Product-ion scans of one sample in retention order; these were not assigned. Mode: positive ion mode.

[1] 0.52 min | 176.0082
76.9980 8
77.9765 4
86.0021 29
94.9502 3
95.0087 100
95.9958 12
99.9872 3
104.0131 50
104.9970 3
106.9996 3
107.9932 5
116.0044 35
125.0102 9

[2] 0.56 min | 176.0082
69.9887 6
76.9981 9
86.0022 59
95.0084 100
95.9987 20
97.0031 5
104.0136 21
107.0004 10
107.1348 7
107.9905 7
116.0046 29
118.9926 7
120.0009 6
125.0079 5
146.0054 10

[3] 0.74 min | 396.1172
83.0480 10
93.0325 6
121.0303 8
132.0242 7
139.0374 9
141.0262 7
148.0284 6
153.0505 11
176.9843 12
178.0359 9
190.0388 10
194.9957 11
199.0420 9
203.0224 6
208.0478 100
213.0052 19
217.0537 48
227.0196 6
231.0192 20
245.0335 9
263.0500 9
302.0822 13

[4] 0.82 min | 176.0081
85.9498 8
85.9865 6
86.0040 30
87.0045 7
95.0085 100
95.9984 6
97.9936 5
104.0124 36
107.9866 4
116.0054 28
134.9818 4
136.9972 6
137.9680 4
146.0052 4

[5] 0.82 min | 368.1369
81.0312 11
82.0382 9
91.0542 20
93.0335 8
95.0477 26
109.0266 19
111.0459 10
119.0480 77
123.0431 60
125.0553 7
130.0397 6
135.0695 21
136.0744 100
139.0375 53
147.0424 27
165.0538 39
166.0609 15
182.0785 21
304.1176 10
322.1245 33
336.1059 12
368.1354 43

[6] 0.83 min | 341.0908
70.9802 15
79.0554 11
93.0327 12
97.0662 16
123.0168 14
142.0298 23
146.9574 10
162.0255 14
179.0016 11
194.9908 25
205.1975 9
208.0451 100
209.0555 14
213.0010 21
216.9978 8
217.0604 25
227.0208 8
231.0147 8
232.0180 9
239.0720 13
263.0503 10
263.9838 16

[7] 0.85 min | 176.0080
69.9866 8
76.9974 26
86.0025 41
86.9900 7
95.0074 100
96.0004 13
102.9527 10
104.0125 31
106.9999 11
115.9872 9
116.0046 34
118.9478 9
125.0066 10
137.0006 8
146.0066 16

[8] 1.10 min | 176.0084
79.0228 5
86.0045 21
86.9939 45
94.8862 11
95.0080 100
95.8642 10
96.0018 29
99.9877 10
104.0134 41
105.0084 9
106.9926 9
116.0048 37
119.9208 5
125.0081 10
136.9998 22
138.9772 6
146.0070 25

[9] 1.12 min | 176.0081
69.9866 4
75.9498 8
76.9987 5
78.8854 11
79.0214 6
86.0035 39
86.0773 5
86.9930 6
90.9756 5
95.0108 100
98.9880 7
101.8494 6
103.8961 5
104.0130 53
105.0137 7
107.0017 8
116.0037 35
116.1259 6
116.9976 5
136.9573 3
146.0079 27

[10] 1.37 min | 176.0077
76.9971 11
79.0200 16
86.0023 36
86.9928 6
95.0096 100
97.0057 5
100.9841 6
102.9554 9
104.0139 38
109.9837 6
116.0055 27
120.9701 6
125.0118 27
136.9848 5
138.9755 4
146.0105 24

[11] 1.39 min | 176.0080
70.9209 9
77.9658 5
86.0018 44
86.9732 7
87.0045 10
87.9289 6
95.0089 100
95.0907 5
95.1200 18
95.9975 10
97.9940 11
104.0126 31
105.0040 8
106.9999 8
116.0053 65
117.0041 6
125.0078 7
137.0029 22

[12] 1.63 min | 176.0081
77.9841 7
82.9620 5
86.0029 17
87.0050 5
90.0008 4
95.0083 100
95.9984 6
97.0033 7
104.0143 38
107.0017 14
116.0068 43
126.0077 4
146.0075 11

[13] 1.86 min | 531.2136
84.9596 70
96.0555 9
102.9752 15
120.9822 11
125.0652 11
138.9931 9
148.0653 9
152.9880 14
162.9515 13
162.9754 25
167.1164 10
180.9848 100
198.9954 27
272.0782 10
277.0969 14
301.1602 10
305.1006 12
334.0571 12
347.1016 19
365.1069 32
465.2750 10
471.2328 14

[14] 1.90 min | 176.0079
86.0028 30
86.9922 7
90.9866 5
95.0095 100
96.0019 14
97.9946 4
104.0145 30
105.0049 3
107.0019 9
107.1314 4
116.0062 26
116.9929 3
125.0115 11
126.0084 3
138.9698 4
146.0087 11

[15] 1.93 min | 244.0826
104.0459 20
106.0487 11
117.0437 11
130.0378 18
156.0383 10
158.0585 35
171.0602 16
173.0814 17
183.0600 11
184.0370 14
184.0653 13
185.0689 100
189.0679 17
199.0622 15
200.0924 96
201.0937 24
212.0524 10
226.0256 13
226.0729 82
227.0760 19
229.0582 12
244.0850 34

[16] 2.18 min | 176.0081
77.0023 9
77.9888 3
80.9807 5
86.0033 61
86.9926 11
91.9459 4
95.0094 100
95.9976 17
98.0009 5
99.0085 5
104.0164 46
107.9905 5
108.0110 9
109.9868 3
116.0060 45
120.9623 5
125.0129 15
146.0076 14

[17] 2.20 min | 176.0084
76.9874 6
77.9939 6
85.9075 6
86.0023 28
86.9942 14
91.9767 4
95.0095 100
95.9998 28
97.0059 5
98.1060 5
104.0158 11
106.9997 3
109.9889 5
116.0045 34
117.0107 3
125.0124 11
146.0076 14
147.0120 5

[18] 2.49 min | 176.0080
76.9964 9
81.9978 8
86.0009 47
86.9920 12
94.9743 3
95.0091 100
96.0042 14
97.0035 3
99.0094 8
99.1246 6
104.0143 75
104.9779 6
106.9985 6
113.0203 5
116.0044 89
116.9956 7
146.0076 20
147.0054 5

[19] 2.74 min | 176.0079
77.0013 7
81.0737 6
86.0044 31
86.0900 5
86.9935 10
94.9773 7
95.0100 100
95.0532 6
95.9929 13
96.0098 10
97.0073 6
97.9952 8
104.0136 83
105.0108 5
107.0020 16
108.0100 5
116.0066 70
116.9878 5
118.0001 7
125.0112 10
146.0070 21
146.9992 6

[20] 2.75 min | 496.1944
74.0610 100
75.0679 15
118.0837 62
152.9484 8
165.0917 9
194.0162 8
255.1268 8
277.0583 8
277.0915 9
306.0883 22
321.0464 10
332.0705 9
333.1104 8
334.0850 14
345.0479 10
349.1017 26
350.0842 11
361.1154 9
365.0958 19
366.1084 11
374.0858 14
379.1212 13

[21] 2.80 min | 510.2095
74.0594 60
88.0738 47
109.0988 12
118.0842 67
132.1020 75
173.0164 18
193.0369 20
255.0471 11
282.0424 11
295.0988 10
306.0935 16
315.0650 10
322.0841 24
323.0999 26
335.0795 14
337.1125 18
350.0735 16
365.1049 100
373.1091 18
391.1194 75
392.1357 14
510.2136 51

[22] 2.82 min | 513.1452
136.9917 8
139.0066 25
155.0023 25
157.0173 64
173.0117 36
175.0277 96
191.0219 39
193.0391 100
211.0517 8
235.0327 9
237.0431 16
251.0254 14
253.0421 10
255.0516 30
257.0690 21
271.0496 14
273.0634 88
275.0824 25
276.0883 7
353.0931 29
355.1078 37
435.1334 14

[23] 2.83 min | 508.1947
74.0368 7
74.0587 64
101.0790 7
118.0868 100
124.0764 8
155.0022 9
165.1255 10
173.1419 8
177.1251 10
205.0523 7
235.0272 6
235.0577 8
236.0411 10
275.0618 9
314.0845 7
321.0539 7
359.0925 6
362.0688 16
377.0429 12
377.1013 8
403.1378 9
508.1993 13

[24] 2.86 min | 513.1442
136.9935 10
139.0049 26
155.0006 26
157.0181 44
173.0122 45
175.0293 79
186.0776 7
191.0204 30
193.0408 100
194.0409 7
211.0490 13
235.0293 14
237.0458 21
251.0299 7
255.0566 39
257.0755 16
259.1988 6
273.0644 78
275.0819 37
353.0900 12
355.1070 41
356.1116 10

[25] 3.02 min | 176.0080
77.9892 6
86.0046 42
86.9999 9
95.0097 100
95.9992 13
104.0138 24
108.0069 5
116.0065 20
125.0129 14
145.9892 5
146.0069 11

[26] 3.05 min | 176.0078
76.9828 4
76.9974 13
77.9824 5
86.0035 30
86.9898 4
87.9858 5
95.0099 100
104.0143 22
107.0010 8
107.9876 4
113.0231 5
116.0058 77
125.0122 12
146.0045 4

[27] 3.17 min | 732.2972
135.0451 7
137.0584 99
138.0619 10
187.0788 7
189.0922 8
265.0849 7
271.0952 14
272.1011 9
273.1060 6
339.1184 6
413.1456 6
475.1792 13
476.1865 6
493.1906 12
561.2043 8
647.2351 8
679.2563 16
680.2595 7
697.2664 60
698.2742 20
715.2776 100
716.2780 25

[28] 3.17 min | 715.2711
131.0481 8
137.0591 100
138.0610 11
151.0779 10
163.0766 9
165.0518 9
241.0828 8
271.0941 17
272.1020 8
279.0990 7
319.1133 7
321.1127 7
425.1405 8
461.1621 8
475.1745 21
493.1830 11
648.2365 9
661.2514 9
679.2470 13
697.2714 61
698.2766 18
715.2812 47

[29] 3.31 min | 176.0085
76.9993 24
77.9873 15
78.0784 15
86.0026 72
87.9910 11
95.0094 100
95.9970 9
98.9835 13
104.0120 35
107.0022 11
116.0059 95
120.0015 13
125.0113 12
126.0107 10
137.0021 13
146.0104 11

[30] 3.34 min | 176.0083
76.9975 9
78.9910 11
79.0215 11
86.0045 20
86.0385 4
86.9924 27
87.1177 7
95.0102 100
95.9951 11
96.0101 11
97.0030 10
104.0102 25
107.0022 15
116.0075 40
120.9645 11
125.0132 16
126.0099 6
129.8513 4
146.0082 6

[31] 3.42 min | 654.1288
121.0535 4
135.0804 4
153.0176 100
154.0190 13
222.9892 3
405.1319 5
406.1337 3
431.1182 7
461.0796 7
462.0901 5
479.1010 14
497.1153 18
498.1059 6
557.1361 5
576.1171 28
576.6220 18
577.1249 4
595.0938 9
613.0359 3
613.1001 38
614.1091 10
615.1174 3

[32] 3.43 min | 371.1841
105.0442 7
109.0672 5
121.0293 8
123.1184 9
134.9792 5
155.0683 6
165.0551 100
179.0702 5
267.2216 8
268.2621 98
269.2735 14

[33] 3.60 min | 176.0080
76.9981 5
86.0020 19
95.0089 100
96.0009 22
96.9904 7
104.0141 49
105.0115 7
107.0179 6
108.0148 11
116.0068 55
117.0017 7
120.0013 9
120.9306 8
125.0104 42
146.0061 9

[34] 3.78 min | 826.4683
154.0619 3
163.0778 4
167.0703 43
168.0759 5
181.0863 27
182.0892 3
195.1015 5
205.1207 10
220.1444 4
237.1488 9
251.1645 8
373.2047 6
405.2283 100
406.2313 21
422.2545 7

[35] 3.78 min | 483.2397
107.0466 4
136.0558 5
137.0603 6
139.0757 4
145.0989 4
163.0751 10
166.0621 12
167.0705 100
168.0773 16
173.0949 5
177.0913 5
177.1278 9
181.0861 48
195.1022 6
205.1247 16
209.1162 4
220.1432 8
237.1500 11
251.1603 10
373.2059 8
405.2296 82
406.2298 24

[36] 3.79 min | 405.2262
114.8543 5
121.0666 8
135.0453 5
135.0743 6
136.0519 6
150.0690 12
154.0604 7
162.0660 7
163.0394 62
165.0909 12
167.0682 28
168.0776 8
169.0828 7
179.0763 5
181.0868 6
182.0496 6
193.0849 7
194.0936 6
195.0663 56
197.0803 6
210.0885 100
225.1135 80

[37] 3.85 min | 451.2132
79.0204 7
131.0844 7
147.0432 5
149.0610 6
151.0770 11
162.0668 5
163.0746 5
164.0812 4
165.0538 4
166.0614 4
168.0776 10
177.0926 5
178.0987 23
179.0709 8
181.0858 31
191.1068 25
194.0930 28
205.1216 4
209.1176 100
210.1180 7
373.2019 18
374.2028 4

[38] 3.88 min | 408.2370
80.0603 7
84.9576 4
107.0447 5
108.0543 9
109.0703 9
110.0477 5
121.0644 5
125.0904 3
135.0448 5
135.0807 7
136.0517 4
137.0582 27
151.0739 100
152.0840 17
165.0892 7
179.0056 6
179.1030 5
195.1073 7
196.1103 11

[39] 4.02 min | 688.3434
105.0679 13
133.0632 23
137.0606 45
161.0594 6
161.0977 4
163.0755 5
165.0911 100
166.0920 9
189.0916 26
205.1196 5
219.1018 9
293.1142 6
296.1384 3
313.1435 12
314.1554 4
325.1473 7
327.1637 5
343.1576 5
353.1760 5
477.2352 4
507.2422 34
508.2484 7

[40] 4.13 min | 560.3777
71.0858 25
87.0427 27
91.0544 28
103.0380 92
105.0713 23
119.0794 38
121.0640 52
131.0720 30
131.0879 27
133.0865 32
147.0790 33
165.0878 32
177.0911 24
209.1214 26
235.1228 23
247.2060 82
265.1552 27
291.2303 80
292.2385 23
335.2574 47
417.2151 100
543.3596 50

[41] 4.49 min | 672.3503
137.0584 7
163.0750 9
191.1071 6
205.1240 7
220.0903 6
239.0738 10
254.0929 7
255.0984 11
257.0809 25
263.1070 9
271.0973 10
285.1092 7
286.1205 20
295.1329 9
297.1506 5
299.1307 12
327.1598 100
328.1663 21
329.1757 68
330.1764 14
367.1931 12
491.2405 17

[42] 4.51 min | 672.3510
107.0495 16
135.0777 11
137.0627 15
163.0772 53
164.0821 16
191.1079 9
205.1229 11
254.0930 15
257.0792 47
263.1082 18
265.1212 16
269.0893 10
271.0955 26
283.0950 10
286.1217 12
295.1332 27
297.1542 12
299.1252 22
327.1578 100
328.1642 9
329.1758 62
491.2440 19

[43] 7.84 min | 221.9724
77.0357 11
79.0198 11
79.0473 9
81.0701 8
90.0480 14
91.0530 20
93.0620 21
95.0495 13
96.9382 10
105.0428 10
107.0856 61
109.0953 9
120.9265 17
121.1000 42
123.1121 11
136.9548 24
137.9292 9
149.1340 100
152.9491 31
154.9681 19
162.9408 10
180.9446 11

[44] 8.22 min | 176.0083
76.9896 3
77.0021 3
86.0033 16
88.0014 6
95.0092 100
95.1302 3
95.9944 7
96.0081 7
99.0072 3
104.0144 36
105.0380 4
116.0062 29
116.9940 5
119.9569 3
125.0108 17
146.0055 4

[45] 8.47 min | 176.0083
76.9973 28
77.9885 14
86.0048 40
86.9917 32
95.0092 100
95.0305 5
95.9989 20
96.0172 8
104.0144 75
105.0158 6
107.0005 16
116.0049 60
116.9967 5
117.9967 5
118.9904 6
125.0098 22
138.9771 5
146.0107 14

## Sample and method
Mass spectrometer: Maxis II HD Bruker q-TOF
Sample: material: pyridine-3-carboxylic acid; run type: standard
Dataset: NIH NGC Natural Products 2406 Standards analyzed by untargeted LC-MS/MS in positive ionization mode - part 1
MassIVE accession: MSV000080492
